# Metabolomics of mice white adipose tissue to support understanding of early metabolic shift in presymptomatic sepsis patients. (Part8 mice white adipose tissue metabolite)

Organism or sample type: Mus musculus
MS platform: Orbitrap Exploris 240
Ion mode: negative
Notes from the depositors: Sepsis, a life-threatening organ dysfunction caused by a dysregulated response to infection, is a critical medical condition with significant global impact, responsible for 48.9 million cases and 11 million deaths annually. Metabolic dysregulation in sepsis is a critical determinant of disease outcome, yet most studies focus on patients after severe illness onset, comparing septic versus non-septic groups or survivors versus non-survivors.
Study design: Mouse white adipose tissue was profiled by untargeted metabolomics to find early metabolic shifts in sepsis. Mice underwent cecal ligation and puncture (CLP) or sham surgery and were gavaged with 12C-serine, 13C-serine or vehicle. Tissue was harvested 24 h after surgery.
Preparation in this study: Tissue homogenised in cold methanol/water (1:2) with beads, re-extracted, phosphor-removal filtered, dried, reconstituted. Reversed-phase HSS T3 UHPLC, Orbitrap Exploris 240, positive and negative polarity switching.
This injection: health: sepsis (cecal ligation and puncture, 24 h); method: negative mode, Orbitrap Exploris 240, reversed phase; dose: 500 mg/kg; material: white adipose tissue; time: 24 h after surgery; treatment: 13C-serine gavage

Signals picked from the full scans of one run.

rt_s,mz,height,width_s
38,68.996,2.6e5,33
42,169.907,6.6e4,44
42,155.910,5.8e4,48
42,103.920,5.4e4,45
44,255.822,4.5e4,37
45,91.004,5.3e4,49
45,265.851,4.8e4,40
49,187.874,1.7e5,42
49,153.913,1.6e5,47
49,219.863,1.5e5,37
49,161.850,1.5e5,37
49,238.875,9.5e4,35
49,143.884,8.0e4,41
49,148.879,6.5e4,37
49,173.926,5.5e4,26
49,265.890,5.4e4,20
49,303.913,5.4e4,20
49,257.819,4.8e4,40
49,242.887,4.6e4,40
50,199.899,1.9e5,49
50,163.847,1.6e5,40
50,209.834,1.3e5,37
50,129.867,1.2e5,40
50,213.873,9.0e4,37
50,123.878,8.2e4,37
50,293.885,6.1e4,26
51,125.899,4.8e4,47
52,68.996,3.1e5,10
52,116.929,1.9e5,17
52,133.907,1.0e5,40
52,352.853,5.9e4,44
54,223.902,1.1e5,45
55,362.875,8.6e4,56
55,190.888,6.0e4,36
55,165.844,5.2e4,37
55,342.871,4.6e4,6
55,161.926,4.3e4,47
55,136.910,3.1e5,11
55,126.881,3.0e5,7
55,239.903,2.9e5,7
55,163.941,2.5e5,59
55,170.871,2.4e5,7
55,128.878,1.9e5,7
55,334.838,1.8e5,6
55,179.936,1.7e5,49
55,123.902,1.6e5,46
55,172.868,1.6e5,7
55,326.830,1.5e5,10
55,162.893,1.5e5,54
55,187.861,1.2e5,7
55,138.907,1.1e5,11
55,197.890,9.8e4,7
55,160.893,9.5e4,49
55,248.887,8.6e4,5
55,248.904,7.9e4,40
55,207.919,7.2e4,6
55,210.885,7.0e4,9
55,163.929,6.9e4,7
55,498.785,6.5e4,38
55,92.920,6.4e4,11
55,164.895,6.3e4,56
55,193.877,6.2e4,7
55,238.858,5.9e4,5
55,339.838,5.8e4,9
55,336.835,5.8e4,7
55,275.919,5.7e4,24
55,185.845,5.6e4,6
55,258.916,5.2e4,6
55,345.867,4.9e4,5
55,141.868,4.6e4,7
55,185.884,4.6e4,10
55,188.908,4.4e4,8
55,117.936,4.3e4,49
56,143.935,1.2e5,63
56,221.842,1.2e5,46
56,195.811,5.6e4,19
56,205.936,5.5e4,48
57,197.808,8.3e4,13
57,159.894,8.2e4,56
57,215.926,6.4e4,6
58,164.836,1.2e5,6
58,183.848,8.6e4,6
58,153.900,8.5e4,7
58,212.882,6.4e4,10
58,145.941,5.8e4,28
58,149.887,4.9e4,8
58,158.893,4.9e4,51
58,298.835,4.3e4,7
59,189.858,9.3e4,6
59,228.846,4.5e4,35
59,246.965,1.6e5,3
59,228.960,1.5e5,3
59,182.955,4.8e4,5
60,210.950,1.9e5,3
60,162.983,1.8e5,4
60,150.983,1.5e5,3
60,220.909,7.4e4,33
60,466.817,5.9e4,5
61,328.894,7.3e4,3
61,365.884,6.2e4,4
